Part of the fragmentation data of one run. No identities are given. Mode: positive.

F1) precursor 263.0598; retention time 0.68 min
5–30 %	95.9966, 100.0099, 100.9915, 105.0024, 117.0033, 119.0009, 126.9703, 127.0144, 128.0230, 144.9820, 149.0092, 154.0003, 154.0212, 158.9972, 163.0104, 168.0182, 172.9761, 177.0090, 182.0345, 190.9873, 195.0166, 208.9972, 219.0170, 227.0065, 237.0256
> 30 %	114.0073, 126.0074, 140.0047

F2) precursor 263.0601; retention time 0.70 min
5–30 %	95.9950, 98.9849, 100.0121, 105.0017, 117.0015, 119.0101, 123.0118, 126.0071, 127.0131, 128.0217, 131.0023, 146.9982, 149.0103, 158.9947, 162.9669, 162.9942, 168.0183, 172.9733, 177.0069, 182.0349, 190.9859, 191.0352, 227.0057, 237.0291
> 30 %	114.0072, 140.0048, 154.0198, 208.9948

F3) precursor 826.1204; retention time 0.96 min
5–30 %	188.0701, 205.0973, 623.0305
> 30 %	622.0288

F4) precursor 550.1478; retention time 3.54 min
5–30 %	120.0843, 129.0668, 130.0514, 145.0614, 147.0742, 194.0295, 213.0542, 243.0617, 247.0404, 255.0480, 258.0313, 273.0195, 276.0404, 277.0338, 283.0417, 302.0529, 318.0803, 337.1037, 384.0890, 404.0804, 421.1096, 475.1155
> 30 %	229.0319, 241.0484, 242.0574, 257.0277, 275.0373, 301.0536

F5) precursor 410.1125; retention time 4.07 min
≤ 5 %	211.0763, 219.0149
5–30 %	107.0491, 119.0484, 135.0440, 230.0889, 303.0527
> 30 %	229.0859

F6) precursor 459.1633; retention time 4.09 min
≤ 5 %	232.0119
5–30 %	120.0795, 217.0487, 233.0725, 234.0868, 250.0723
> 30 %	232.0709, 459.1600

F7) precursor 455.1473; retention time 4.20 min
5–30 %	86.0954, 105.0471, 121.0667, 123.0435, 125.0603, 149.0296, 150.0603, 153.0900, 210.0877, 215.0716, 233.0733, 239.0704, 251.0691, 255.0665, 315.0984, 349.1022, 350.1062, 362.1129, 453.2123
> 30 %	107.0483, 149.0587, 177.0548, 181.0855, 199.0772, 209.0809, 232.0714, 267.0638, 361.1075

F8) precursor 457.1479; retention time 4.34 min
≤ 5 %	217.0459, 457.1411
5–30 %	107.0467, 199.0734, 233.0732, 267.0603, 294.1748, 361.1071, 455.2258
> 30 %	232.0710, 293.1721

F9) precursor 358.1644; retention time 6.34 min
5–30 %	93.0710, 98.9753, 116.9863, 119.0180, 131.0012, 147.0317, 158.9959, 167.0264, 170.9988, 177.0085, 189.0055, 191.0260, 196.1150, 201.0094, 219.0177, 233.0329, 237.0280, 237.0610, 277.1376, 279.0364, 293.0530, 311.0648, 317.1803, 335.1916, 358.1628
> 30 %	149.0120, 156.0367, 228.0553

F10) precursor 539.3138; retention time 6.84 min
≤ 5 %	86.0963, 184.0718, 439.2182
5–30 %	146.9807, 337.2758, 484.2539, 537.3041
> 30 %	104.1070, 483.2482

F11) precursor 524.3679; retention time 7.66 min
≤ 5 %	185.0749, 521.3094
5–30 %	104.1068, 124.9985, 341.3020, 506.3583
> 30 %	184.0737

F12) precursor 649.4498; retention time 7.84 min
≤ 5 %	338.1075
5–30 %	337.1065
> 30 %	649.4500

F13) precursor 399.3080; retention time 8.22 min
5–30 %	115.9630, 175.0166, 231.0815, 311.2997, 319.1998, 337.2120, 338.2096
> 30 %	399.3085

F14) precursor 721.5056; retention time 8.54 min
≤ 5 %	159.1143, 243.2148, 261.2202, 306.2817, 309.2960, 335.2623, 579.5328, 719.4365
5–30 %	184.0738, 577.5201, 578.5202, 595.4684, 596.4742
> 30 %	721.5082

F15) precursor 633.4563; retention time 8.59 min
≤ 5 %	631.3544
> 30 %	633.4560

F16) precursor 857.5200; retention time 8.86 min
≤ 5 %	577.5152
5–30 %	284.0184, 575.5024, 576.5052, 597.4877, 601.5188, 602.5209
> 30 %	283.0186, 857.5146

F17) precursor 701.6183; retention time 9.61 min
5–30 %	355.2954, 385.3304, 402.3546, 575.5043, 666.6029, 699.4736, 699.9777
> 30 %	184.0724, 384.3259, 401.3527, 665.5974

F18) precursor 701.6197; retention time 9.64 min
≤ 5 %	131.0842
5–30 %	185.0759, 385.3259, 401.3509, 402.3573, 573.4915, 575.4985, 576.4995, 665.6000, 666.5964, 698.4796, 698.9677, 699.4775, 699.9766
> 30 %	184.0737, 384.3258

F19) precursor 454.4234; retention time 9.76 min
≤ 5 %	166.1225, 268.2970, 408.4247
5–30 %	138.1286, 184.1293, 270.3158, 271.3194
> 30 %	452.5190

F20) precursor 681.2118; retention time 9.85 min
≤ 5 %	495.1643, 496.1562, 524.1423, 554.1495, 606.1649, 650.1865, 665.6330
5–30 %	280.2650, 298.2758, 494.1482, 521.1365, 523.1324, 621.2067, 625.2020, 649.1850, 664.6180
> 30 %	520.1310, 522.1295, 622.2003, 623.2024, 624.1989, 681.2136

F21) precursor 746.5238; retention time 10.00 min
≤ 5 %	564.3809, 617.4550
5–30 %	95.0856, 117.0880, 148.9960, 195.0024, 306.2781, 307.2868, 308.2895, 309.2991, 337.2669, 389.2495, 573.4958, 575.5037, 577.5188, 578.5181, 599.5059, 601.5186, 605.5396, 619.4812, 621.4801, 623.4933, 743.4583, 744.4570
> 30 %	184.0746, 602.5232, 603.5349, 604.5412

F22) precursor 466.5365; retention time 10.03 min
≤ 5 %	270.3156
5–30 %	184.0759, 464.5278
> 30 %	466.5337

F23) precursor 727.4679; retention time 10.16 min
≤ 5 %	149.0005, 183.0389, 200.1196, 245.2251, 261.2222, 263.2332, 319.2573, 338.2761, 341.1848, 417.2449, 475.2825, 533.3285, 577.5349, 590.5231, 591.5334, 705.4771, 707.4653, 724.4987
5–30 %	149.1338, 184.0735, 337.2750, 589.5217, 598.4847, 599.5010, 600.5108, 601.5170, 602.5228
> 30 %	727.4733

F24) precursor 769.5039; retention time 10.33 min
≤ 5 %	196.0057
5–30 %	185.0771, 575.5027, 576.5081, 597.4881, 598.4882, 767.4577, 769.5023
> 30 %	184.0731, 195.0029

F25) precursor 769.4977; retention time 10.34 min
≤ 5 %	185.0794, 263.2345, 599.5005, 760.5835
5–30 %	196.0091, 575.5042, 576.5046, 597.4853, 598.4904, 767.4617, 769.4956
> 30 %	184.0728, 195.0027

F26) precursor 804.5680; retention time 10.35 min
≤ 5 %	185.0767, 331.2057, 598.4885, 737.4985
5–30 %	117.0916, 157.1231, 175.1349, 186.1221, 313.2009, 389.2473, 447.2945, 504.3415, 505.3302, 563.3748, 575.5010, 579.4626, 597.4861, 621.4169, 679.4656
> 30 %	184.0732

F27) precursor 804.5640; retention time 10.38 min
≤ 5 %	87.0440, 233.1727, 507.4060, 599.4996, 659.5873, 680.4733, 737.5068, 749.5068
5–30 %	115.0731, 117.0904, 157.1045, 175.1355, 185.0770, 186.1245, 331.2082, 389.2542, 447.2914, 505.3359, 563.3824, 575.4989, 579.4597, 597.4918, 598.4904, 621.4198, 679.4523
> 30 %	184.0733

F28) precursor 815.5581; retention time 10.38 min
≤ 5 %	184.0721, 233.1740, 313.2759, 314.2759, 337.1069, 389.2536, 447.2921, 505.3376, 563.3723, 575.5029, 579.2736, 621.4177, 679.4552, 680.4638, 687.6329, 737.5090, 738.5041, 813.5092
5–30 %	591.4942, 592.5032, 597.4860
> 30 %	815.5583

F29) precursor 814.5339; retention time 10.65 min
≤ 5 %	87.0439, 184.0754, 200.1221, 264.2720, 313.2732, 341.1942, 418.2509, 475.2829, 533.3311, 597.4869, 598.5009, 649.3716, 649.4120, 650.4171, 685.6055, 686.6169, 707.4514, 708.4549, 765.4905, 791.5396, 792.0219, 792.5279, 812.0503, 812.5435
5–30 %	417.2443, 591.3683, 591.4943
> 30 %	814.5329

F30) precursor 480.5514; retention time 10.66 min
≤ 5 %	256.2986, 478.3365
> 30 %	480.5509

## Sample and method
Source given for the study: food metagenome
Acquired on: maXis
Preparation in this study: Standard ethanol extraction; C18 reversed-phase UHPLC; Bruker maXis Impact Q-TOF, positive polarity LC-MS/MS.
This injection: extract: ethanol; treatment: raw; method: C18 RP-UHPLC, positive mode, maXis Impact; material: green grape
Dataset: GFOP - Food - Plate12 fruit vegetable
